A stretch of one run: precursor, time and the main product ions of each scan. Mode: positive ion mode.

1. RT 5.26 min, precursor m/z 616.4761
{"data": [[134.9646, 7583], [155.0663, 5161], [158.9969, 7095], [187.0685, 4678], [227.0633, 5161], [234.9219, 5806], [248.1691, 968], [260.1271, 8389], [291.2174, 6128], [321.1595, 7905], [327.7740, 2581], [329.9359, 4678], [334.2230, 4839], [336.2090, 4517], [338.2374, 7583], [355.2099, 7095], [408.4952, 5967], [447.2884, 5000], [463.7868, 2258], [467.3427, 968], [471.3008, 4517], [501.3900, 1936], [527.2882, 5806], [555.3056, 4033], [577.1949, 4033], [579.3822, 4033], [581.8089, 5483], [597.3311, 6128], [599.4249, 5000], [606.2268, 6772], [610.8764, 10000], [613.3434, 3872], [614.3337, 5645], [616.4785, 5161]]}

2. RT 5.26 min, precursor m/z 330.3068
{"data": [[85.0706, 4053], [99.9900, 3447], [120.9556, 3879], [131.1763, 4053], [132.0783, 3621], [161.8353, 3018], [162.1215, 4138], [164.0787, 4397], [204.9104, 2585], [214.8896, 3103], [217.1068, 2844], [218.8582, 3103], [228.2314, 2932], [236.9241, 3879], [252.7773, 3276], [264.1292, 2844], [264.2780, 3362], [270.0229, 2413], [270.2780, 3103], [279.2248, 2413], [287.0445, 2241], [290.1382, 3276], [291.1494, 3103], [292.2576, 3103], [294.2774, 10000], [295.2866, 2759], [296.2658, 2673], [311.1236, 3621], [312.2925, 3535], [313.2829, 2069], [314.2453, 3621], [326.2047, 4568], [327.0284, 2759], [328.0946, 3276], [328.2100, 3362], [330.3047, 4053]]}

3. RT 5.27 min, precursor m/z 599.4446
{"data": [[135.0848, 2467], [141.0882, 2338], [142.9417, 3181], [200.0674, 2661], [211.0845, 2661], [233.1679, 2986], [235.1933, 2727], [252.8456, 2856], [254.0415, 2532], [262.1436, 2532], [292.2202, 3181], [298.1736, 2598], [299.1917, 2142], [311.1246, 5391], [311.7734, 1169], [312.1214, 2273], [312.2339, 1364], [326.2257, 2273], [341.1462, 2338], [347.1090, 2078], [349.2593, 1753], [353.2207, 1493], [387.2534, 1169], [408.3060, 2208], [437.0723, 1818], [437.8133, 1818], [501.8757, 2273], [502.2503, 2598], [556.3095, 1104], [565.2787, 1169], [579.3389, 2661], [583.3152, 2013], [596.3292, 1948], [596.3632, 2402], [597.3188, 10000], [597.5546, 2661]]}

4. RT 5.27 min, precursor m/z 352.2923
{"data": [[93.0169, 1208], [114.9865, 1245], [131.1444, 1135], [142.9359, 1208], [152.9273, 586], [157.1002, 1611], [239.1720, 1575], [265.1458, 1575], [266.2456, 1685], [270.2192, 732], [283.1563, 1392], [285.1391, 769], [311.1245, 10000], [311.8718, 513], [312.1287, 1245], [312.1777, 439], [312.9236, 513], [313.1170, 1392], [329.1374, 2051], [329.1698, 842], [336.1723, 1575], [345.8531, 1135], [350.1949, 806], [350.2345, 1318]]}

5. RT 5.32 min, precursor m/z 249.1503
{"data": [[155.0169, 10000], [165.0671, 7166], [171.1258, 5664], [179.1057, 5330], [209.1202, 7166], [220.0792, 3166], [233.1136, 4666], [233.1896, 7331]]}

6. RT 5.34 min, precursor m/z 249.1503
{"data": [[91.0809, 7664], [100.9538, 3666], [119.0799, 6164], [121.0645, 6500], [123.0788, 2500], [165.2029, 3333], [179.1033, 5331], [213.1635, 5998], [247.0767, 10000], [247.1580, 7833]]}

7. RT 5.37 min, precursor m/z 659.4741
{"data": [[126.0624, 1425], [136.9187, 1237], [142.9337, 1156], [157.1005, 1102], [168.0983, 995], [197.9955, 1049], [211.2063, 1693], [244.2626, 1425], [262.0281, 941], [263.2150, 1102], [268.2648, 2205], [281.9390, 833], [288.1386, 753], [290.2456, 1747], [311.1269, 1639], [335.3038, 2903], [336.3018, 1237], [337.3709, 860], [347.1652, 1075], [373.9749, 1049], [391.2791, 1183], [393.0843, 1049], [393.1316, 887], [393.3094, 10000], [393.3566, 860], [393.7435, 806], [394.3123, 4490], [437.1978, 1075], [441.2564, 887], [481.2918, 1102], [487.2747, 995], [505.3380, 1075], [509.5390, 753], [623.3365, 753], [641.3588, 860], [657.3498, 1210]]}

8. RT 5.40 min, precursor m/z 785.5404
{"data": [[213.1164, 3623], [239.0827, 1377], [267.7905, 1174], [268.2610, 10000], [269.2683, 2347], [269.8104, 1021], [270.2748, 1887], [287.1559, 969], [311.1412, 1887], [312.1355, 2245], [321.2379, 1683], [331.1553, 2347], [363.1611, 1224], [371.3237, 1735], [372.3328, 1887], [413.2273, 2551], [416.2469, 1786], [429.2187, 1377], [436.3486, 306], [437.2055, 1276], [444.6865, 561], [453.1965, 1582], [483.2448, 1479], [496.3177, 408], [513.3146, 714], [521.2498, 1786], [521.2816, 816], [593.2421, 1632], [596.4993, 1632], [599.3172, 1990], [625.3248, 1683], [644.8657, 1735], [655.3245, 2142], [781.3167, 1327], [782.3240, 1174], [782.4409, 714]]}

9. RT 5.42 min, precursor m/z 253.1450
{"data": [[78.0179, 1631], [157.1651, 5762], [173.1362, 5000], [210.1140, 4238], [217.1830, 4890], [219.1969, 3696], [227.2132, 4565], [233.2135, 4021], [235.9387, 3479], [237.2214, 4783], [251.1597, 3914], [253.1431, 10000]]}

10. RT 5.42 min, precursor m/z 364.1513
{"data": [[136.9208, 3247], [198.0960, 2307], [198.9261, 3247], [250.1918, 2393], [305.1036, 2820], [305.1806, 940], [306.1056, 2563], [323.1257, 3760], [324.0693, 2649], [324.1123, 3418], [324.1445, 3418], [327.1795, 3162], [331.0719, 2991], [341.1323, 10000], [341.8929, 1453], [346.2714, 4102], [364.1488, 3247]]}

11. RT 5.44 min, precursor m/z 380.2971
{"data": [[100.9876, 3577], [110.0675, 4065], [156.0692, 3252], [207.8354, 2357], [231.0605, 3416], [248.1283, 813], [254.1811, 3901], [277.1402, 3821], [291.1970, 2927], [311.1245, 10000], [311.1588, 488], [312.1320, 2195], [314.1254, 4958], [341.1243, 2847], [341.9224, 2277], [361.2483, 4390], [367.2805, 3416]]}

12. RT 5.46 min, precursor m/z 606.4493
{"data": [[103.1330, 781], [173.1310, 931], [187.1447, 1292], [214.1404, 1111], [216.9808, 841], [235.1140, 1231], [265.1751, 1201], [265.2431, 1201], [279.2249, 1682], [311.1238, 961], [316.3228, 1111], [317.3153, 1111], [318.3166, 1111], [323.1743, 1201], [329.1446, 630], [338.3033, 781], [340.2805, 10000], [341.0323, 360], [341.2822, 1111], [341.3154, 1742], [342.1359, 901], [342.9463, 660], [343.1321, 931], [346.4271, 511], [364.2163, 1051], [388.2490, 841], [390.7865, 630], [403.2145, 1501], [436.1948, 871], [451.2327, 841], [471.7329, 1051], [491.3199, 1442], [505.2791, 961], [547.2957, 660], [603.3975, 1321], [604.3513, 811]]}

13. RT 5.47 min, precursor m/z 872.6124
{"data": [[158.8488, 3333], [170.9876, 2744], [300.2951, 1438], [311.1245, 6992], [313.1103, 1765], [316.3304, 3005], [329.3035, 2222], [340.2825, 10000], [341.2866, 2615], [341.2936, 7646], [342.2905, 2157], [343.1317, 5425], [344.1452, 2222], [367.1699, 1699], [381.8440, 1699], [456.7201, 2026], [479.2628, 1438], [482.1429, 2091], [498.9551, 1830], [534.4418, 1765], [565.3356, 3005], [569.3700, 2354], [578.1898, 850], [586.9907, 1765], [587.6563, 588], [588.2982, 1896], [599.2708, 1896], [600.2623, 2484], [601.2825, 1569], [606.4374, 2222], [647.9019, 3137], [711.3998, 2354], [737.3361, 2418], [785.4446, 654], [869.4635, 2026], [870.7668, 2222]]}

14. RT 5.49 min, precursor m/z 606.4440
{"data": [[112.0076, 3511], [135.0804, 4468], [167.9590, 2340], [207.1132, 5107], [214.7907, 3086], [223.1785, 1383], [228.9750, 3511], [263.1181, 3298], [264.8255, 6382], [289.2139, 6274], [290.6848, 4788], [311.1346, 2659], [316.3161, 4148], [316.3249, 3403], [317.3264, 2979], [340.2808, 10000], [341.1305, 6597], [341.1945, 4255], [341.2942, 4468], [343.1327, 7554], [344.0866, 1702], [344.1346, 3723], [365.0910, 1383], [365.1328, 3403], [403.2150, 3723], [455.2162, 2554], [477.2960, 3298], [482.2746, 3723], [565.3186, 2659], [575.3083, 2766], [584.3134, 3723], [588.3762, 3723], [593.7618, 2021], [603.2620, 1915], [603.4912, 2766], [604.2982, 2128]]}

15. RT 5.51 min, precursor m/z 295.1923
{"data": [[115.0531, 2661], [134.9488, 649], [161.1377, 3247], [195.1384, 3118], [237.2252, 2142], [255.2651, 1948], [257.1926, 1039], [259.2010, 1884], [279.2290, 1948], [293.2018, 2727], [293.2563, 1559], [295.1897, 10000]]}

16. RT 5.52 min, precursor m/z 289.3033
{"data": [[120.9573, 574], [122.9508, 1250], [137.1286, 1385], [193.1888, 1149], [240.2642, 1588], [250.0767, 980], [251.2079, 1216], [252.2627, 1284], [270.2790, 10000], [271.1860, 1655], [271.2785, 2196], [271.7993, 372], [272.2858, 1453], [272.9358, 709]]}

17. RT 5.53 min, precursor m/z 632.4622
{"data": [[104.9034, 1140], [142.9364, 1044], [212.1565, 1013], [233.9140, 633], [239.1297, 1108], [249.1460, 1171], [296.8633, 949], [303.1373, 1044], [311.1321, 570], [336.1918, 1044], [343.1438, 1425], [365.1298, 981], [366.2991, 10000], [367.3012, 2405], [368.3238, 1361], [404.3517, 949], [439.3737, 380], [503.2517, 823], [531.2736, 1298], [549.3062, 791], [562.3035, 918], [583.3336, 1140], [591.3260, 791], [593.2482, 1868], [594.2563, 411], [595.2625, 538], [595.3305, 1393], [599.3047, 380], [602.1682, 380], [602.2659, 696], [611.2430, 1646], [611.2732, 1487], [619.2697, 601], [622.7465, 633], [629.2451, 1140], [629.3948, 1202]]}

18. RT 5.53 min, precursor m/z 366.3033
{"data": [[155.8162, 1293], [166.1124, 3091], [174.9380, 1517], [195.9512, 1686], [203.0378, 2529], [237.1150, 1910], [257.2310, 2922], [263.2317, 1461], [295.1887, 2135], [304.9106, 1967], [305.1157, 2247], [306.1108, 3147], [307.1145, 2472], [308.6651, 1293], [309.0989, 2023], [311.1255, 2360], [323.1203, 4382], [326.1879, 1461], [327.1088, 2079], [330.1612, 1798], [341.1407, 1517], [342.1260, 1461], [343.1539, 2866], [347.1251, 787], [347.2586, 1124], [347.3068, 731], [366.2987, 10000]]}

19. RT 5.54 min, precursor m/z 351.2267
{"data": [[96.0612, 308], [100.8540, 831], [127.9868, 1293], [178.8611, 739], [186.0686, 1077], [197.1035, 954], [223.0779, 862], [227.8595, 862], [233.0837, 1354], [277.1709, 1200], [285.1670, 831], [290.3020, 585], [306.6856, 646], [309.1898, 1323], [311.0405, 492], [311.0791, 677], [311.1246, 10000], [311.3319, 492], [311.8272, 338], [312.1342, 5015], [313.1219, 1938], [313.1959, 1261], [314.1477, 707], [314.2923, 646], [320.8895, 1631], [331.3050, 1354], [336.3232, 615], [348.2979, 954], [349.2171, 1046], [349.2282, 1293], [351.2222, 4832]]}

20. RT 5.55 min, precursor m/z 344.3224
{"data": [[97.9488, 1321], [109.0947, 1180], [113.8669, 1826], [123.0654, 1545], [123.1206, 1236], [128.9792, 1995], [216.2751, 1180], [224.8736, 927], [225.2231, 2219], [226.2173, 1293], [240.2293, 1180], [242.2448, 1293], [276.2704, 1236], [278.2832, 3342], [279.2900, 1377], [287.1293, 674], [291.2620, 927], [292.2683, 899], [297.1783, 955], [302.1776, 562], [305.1012, 927], [305.7899, 815], [306.2805, 927], [307.2731, 1011], [307.7421, 843], [308.2921, 10000], [309.2986, 3567], [310.2751, 1124], [324.1236, 815], [326.3058, 5703], [327.3064, 787], [327.3296, 1545], [341.1367, 1096], [342.3094, 1096], [342.3757, 703], [344.3210, 2135]]}

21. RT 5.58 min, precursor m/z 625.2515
{"data": [[121.0290, 1973], [136.0093, 2202], [147.0796, 1605], [161.0335, 1835], [218.1107, 1147], [242.1761, 1697], [254.1428, 1605], [255.0797, 1926], [270.0489, 1697], [307.1585, 1881], [311.1196, 3440], [312.1221, 1697], [314.3121, 1238], [337.1065, 10000], [338.1068, 4634], [339.1088, 1193], [339.2224, 1009], [339.7982, 963], [340.1872, 1881], [347.2163, 2339], [362.9333, 1881], [369.0712, 1376], [383.2333, 1926], [388.3427, 1284], [402.3593, 1652], [467.7208, 1652], [487.3878, 1101], [569.3742, 1331], [574.8632, 1009], [582.2884, 1652], [585.3710, 1055], [611.3530, 1055], [622.0288, 2064], [622.3532, 1743], [622.8546, 2018], [623.4244, 1422]]}

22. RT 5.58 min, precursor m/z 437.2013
{"data": [[189.0799, 5386], [210.1871, 6348], [303.1290, 6539], [311.1339, 7116], [319.1897, 7693], [323.2777, 3846], [343.0823, 3464], [351.1176, 9423], [365.1358, 3270], [379.1299, 2500], [391.1482, 3655], [391.1757, 2116], [395.9058, 2500], [397.1622, 6539], [400.0709, 3270], [401.3140, 5771], [403.1661, 5000], [414.1580, 10000], [421.1295, 5771], [435.2057, 6734], [435.2430, 8270], [435.2759, 7693]]}

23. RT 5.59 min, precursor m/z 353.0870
{"data": [[93.0110, 991], [131.0896, 1190], [142.9355, 1133], [145.0997, 1501], [175.1479, 963], [205.1895, 878], [267.8554, 1388], [287.1556, 425], [298.1562, 1077], [308.1884, 708], [311.1241, 10000], [311.1655, 425], [312.1175, 850], [312.1369, 1587], [313.1275, 1048], [316.9747, 453], [317.2760, 850], [332.1880, 1218], [333.1646, 340], [335.2862, 1870], [338.2480, 1020], [351.1873, 1161], [351.2263, 1161]]}

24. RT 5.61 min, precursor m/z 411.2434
{"data": [[119.0818, 2147], [147.0726, 920], [173.0735, 2208], [227.9791, 2086], [258.0417, 1963], [284.0616, 2639], [289.1359, 2025], [290.1351, 1841], [297.1471, 2332], [313.1140, 2393], [313.1950, 1718], [341.2274, 2700], [347.2687, 1963], [366.1792, 1104], [371.1931, 2700], [373.1090, 3191], [376.2759, 3066], [379.2584, 1656], [383.0002, 981], [386.0131, 613], [389.1910, 1902], [389.4698, 798], [391.0976, 2208], [393.2378, 2271], [408.2661, 2515], [408.3063, 1963], [409.1634, 3313], [409.2224, 1227], [411.2401, 10000]]}

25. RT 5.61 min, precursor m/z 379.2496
{"data": [[142.1827, 702], [142.9336, 526], [193.1440, 2573], [196.8348, 2866], [212.7797, 2515], [239.1383, 2866], [241.9750, 2515], [249.1456, 2925], [266.1744, 2749], [286.1182, 2983], [287.1594, 1053], [293.7398, 1930], [293.8421, 3101], [300.0808, 2047], [300.7570, 2925], [311.1211, 10000], [311.2737, 1287], [311.7982, 994], [312.1248, 2456], [312.2025, 1111], [315.1742, 2164], [333.1542, 936], [337.9412, 2983], [339.9235, 1345], [364.1634, 1404], [377.2469, 3101], [377.2842, 1989], [379.2446, 4971]]}

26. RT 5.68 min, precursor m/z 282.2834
{"data": [[111.9930, 5269], [140.9869, 3118], [149.1340, 4624], [205.1616, 3440], [247.2361, 2473], [252.2707, 3979], [259.0693, 3655], [264.2947, 4409], [266.8539, 2258], [267.0262, 1398], [280.2640, 4302], [282.2801, 10000]]}

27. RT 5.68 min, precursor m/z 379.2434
{"data": [[143.1075, 5645], [214.0680, 4355], [230.0757, 5161], [235.1267, 7095], [252.9488, 3872], [252.9741, 2097], [255.2267, 5161], [266.1780, 5806], [267.1530, 5161], [293.1776, 5000], [311.1294, 7095], [311.1874, 7744], [317.2167, 4678], [329.1417, 5645], [377.2267, 9678], [377.2538, 5806], [379.2436, 10000]]}

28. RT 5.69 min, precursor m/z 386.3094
{"data": [[136.9188, 1333], [159.0757, 3733], [178.9860, 1033], [197.0446, 933], [211.2006, 1133], [239.7854, 600], [255.8662, 933], [265.9832, 1033], [271.1301, 1000], [281.1343, 1234], [282.2835, 2067], [287.2307, 1666], [312.8680, 1267], [313.1250, 1000], [323.1127, 1400], [325.1467, 1166], [330.9351, 1033], [338.9046, 1033], [341.1323, 1267], [343.1295, 2866], [345.1214, 1400], [352.2944, 1466], [358.3232, 667], [361.2225, 1100], [367.3422, 967], [368.1705, 1333], [369.2176, 1666], [369.2745, 10000], [369.3170, 1000], [370.2769, 4568], [371.2358, 1700], [372.0915, 1133], [380.0074, 1600], [384.2131, 1466], [384.2404, 967], [384.3145, 2666]]}

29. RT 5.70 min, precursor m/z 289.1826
{"data": [[189.1708, 2585], [211.1486, 2673], [217.1073, 3362], [220.9335, 6895], [232.9770, 2759], [249.1771, 3018], [270.9302, 2759], [287.1873, 3621], [289.1789, 10000]]}

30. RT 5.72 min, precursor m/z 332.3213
{"data": [[106.0480, 2623], [124.1565, 1701], [130.0553, 2695], [204.2021, 2623], [204.9650, 2056], [213.7829, 2907], [219.2005, 2340], [241.1497, 1701], [266.2821, 3333], [267.1305, 2837], [268.2539, 3263], [272.9028, 1631], [278.2852, 2269], [285.2676, 2411], [287.8552, 3263], [289.1499, 2056], [295.1919, 2837], [296.2943, 6025], [297.2987, 2979], [308.8502, 2340], [313.2344, 3686], [314.3038, 10000], [315.0405, 4326], [315.3073, 1701], [317.2665, 2623], [321.1817, 2340], [330.3020, 1631], [330.3418, 2340]]}

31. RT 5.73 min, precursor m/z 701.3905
{"data": [[107.0444, 8853], [153.0878, 7212], [228.1358, 6392], [240.1154, 7705], [258.1125, 5737], [307.1736, 5083], [343.1204, 5576], [350.3249, 5410], [352.2086, 3606], [375.2581, 5576], [379.2514, 4426], [386.3424, 5083], [405.1682, 4753], [408.1503, 3936], [429.2363, 5244], [430.9121, 5083], [433.2496, 5737], [457.2872, 4263], [461.2411, 6724], [491.0742, 5737], [495.2599, 4099], [499.3032, 4917], [531.0300, 5903], [539.3115, 4590], [546.9805, 4917], [555.3679, 4753], [583.2898, 4426], [645.7269, 5083], [651.3734, 4590], [657.7078, 5410], [674.2308, 3936], [682.3741, 4426], [694.4055, 10000], [696.4210, 6392], [697.3615, 5410], [699.4124, 4590]]}

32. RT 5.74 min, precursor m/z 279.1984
{"data": [[149.0878, 7449], [182.2063, 10000], [193.1028, 9022], [245.2155, 8428], [273.1428, 7449], [277.1275, 7645], [277.2269, 7058]]}

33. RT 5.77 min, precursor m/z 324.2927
{"data": [[211.0616, 8542], [223.1338, 8542], [245.0034, 10000], [258.9474, 9789], [269.1409, 7500], [281.2008, 8747], [287.1731, 6458], [300.9643, 3750], [312.6671, 8542], [322.2343, 7916]]}

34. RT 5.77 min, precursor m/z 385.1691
{"data": [[97.0643, 1286], [119.0862, 4713], [123.1073, 5000], [133.1006, 6286], [155.0243, 4285], [209.1582, 6854], [213.0644, 5855], [249.9535, 4142], [261.1878, 5855], [273.1592, 9282], [275.1593, 5999], [297.1987, 5855], [301.2647, 857], [305.1046, 1999], [307.1522, 4713], [315.1922, 5428], [319.1940, 3287], [323.2140, 4285], [324.2848, 5428], [325.2245, 5428], [326.3037, 3998], [329.0186, 1857], [345.1543, 10000], [347.1614, 3858], [350.3430, 1429], [366.9644, 6286], [369.0184, 2999], [382.2257, 5571], [382.3292, 5999], [382.4514, 3571], [383.2458, 6710], [383.3277, 5144]]}

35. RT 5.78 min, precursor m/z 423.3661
{"data": [[251.1159, 3191], [266.2103, 1571], [278.1619, 2524], [288.9161, 1809], [311.1310, 1523], [320.2899, 10000], [321.2947, 2428], [322.2986, 2000], [324.9051, 1333], [325.1850, 2000], [340.7902, 1714], [352.3800, 2428], [354.1944, 809], [356.9115, 1000], [357.1399, 2761], [365.1404, 1285], [372.2178, 2047], [377.1143, 1047], [382.1245, 1857], [383.0900, 1285], [385.1578, 1523], [387.7985, 2428], [399.1527, 1285], [404.2147, 1285], [404.2427, 1190], [417.7309, 2190], [418.6548, 571], [420.3139, 2095], [421.2530, 1000], [421.3020, 762]]}

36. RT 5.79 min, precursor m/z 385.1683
{"data": [[104.0711, 2223], [104.0853, 2100], [104.1340, 3703], [137.0981, 4816], [142.9432, 4074], [144.1713, 5432], [151.0982, 4939], [164.9188, 4322], [188.1182, 5187], [191.1302, 3951], [219.9404, 3703], [223.1725, 2347], [226.1587, 7780], [243.2277, 5064], [245.2215, 4322], [305.2124, 10000], [305.2783, 5064], [308.2974, 4322], [315.2026, 5929], [325.1403, 5187], [326.1440, 3829], [326.2051, 5064], [340.1696, 5680], [348.2191, 3829], [348.2674, 2964], [349.2688, 3951], [351.2899, 3581], [365.0453, 4445], [367.2364, 3458], [368.3115, 3087], [373.0823, 3581], [374.1749, 3210], [377.9884, 3335], [382.2179, 4074], [383.2693, 3210], [383.3199, 3210]]}

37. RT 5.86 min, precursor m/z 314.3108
{"data": [[105.0397, 1179], [109.1029, 1236], [125.1295, 1351], [142.1257, 1121], [171.8842, 1236], [203.8890, 1725], [215.9794, 1610], [219.1146, 1494], [266.2848, 1092], [266.9706, 632], [272.8825, 805], [295.2050, 1063], [296.2936, 10000], [296.8624, 517], [296.9653, 1437], [297.2929, 2328], [299.8602, 690], [312.1111, 1063]]}

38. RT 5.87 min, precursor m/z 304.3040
{"data": [[92.0539, 1282], [148.9005, 641], [166.0837, 5255], [170.8576, 5000], [203.7810, 3333], [209.1171, 6410], [212.2371, 6795], [217.9818, 3975], [235.1264, 6540], [238.0868, 3333], [245.2400, 5130], [269.1865, 5130], [283.7697, 1924], [284.2879, 10000], [285.2939, 3975], [286.0542, 1154], [286.7784, 3333], [289.2577, 5770], [302.1323, 4103], [302.1807, 2692], [302.3053, 4360]]}

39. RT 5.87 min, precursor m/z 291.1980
{"data": [[159.1149, 7543], [193.1634, 1755], [249.1453, 7543], [271.0970, 6490], [275.1955, 7722], [289.1088, 5613], [289.1343, 10000]]}

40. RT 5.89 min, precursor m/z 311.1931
{"data": [[113.1120, 897], [143.0051, 1060], [158.9670, 1114], [169.1968, 1196], [177.1639, 1467], [179.1457, 544], [195.2493, 1740], [225.2109, 1414], [265.2532, 1060], [273.1820, 1196], [277.2101, 870], [289.2545, 1060], [293.2081, 1250], [295.1266, 1848], [295.7903, 870], [296.2940, 10000], [296.7701, 326], [307.1941, 462], [309.1128, 897], [309.2025, 1223]]}

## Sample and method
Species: Homo sapiens
MS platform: maXis
Preparation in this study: Skin swabs extracted in 50% ethanol, analysed by LC-MS/MS on a Bruker maXis qTOF.
This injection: time: day 4; material: facial skin swab
Data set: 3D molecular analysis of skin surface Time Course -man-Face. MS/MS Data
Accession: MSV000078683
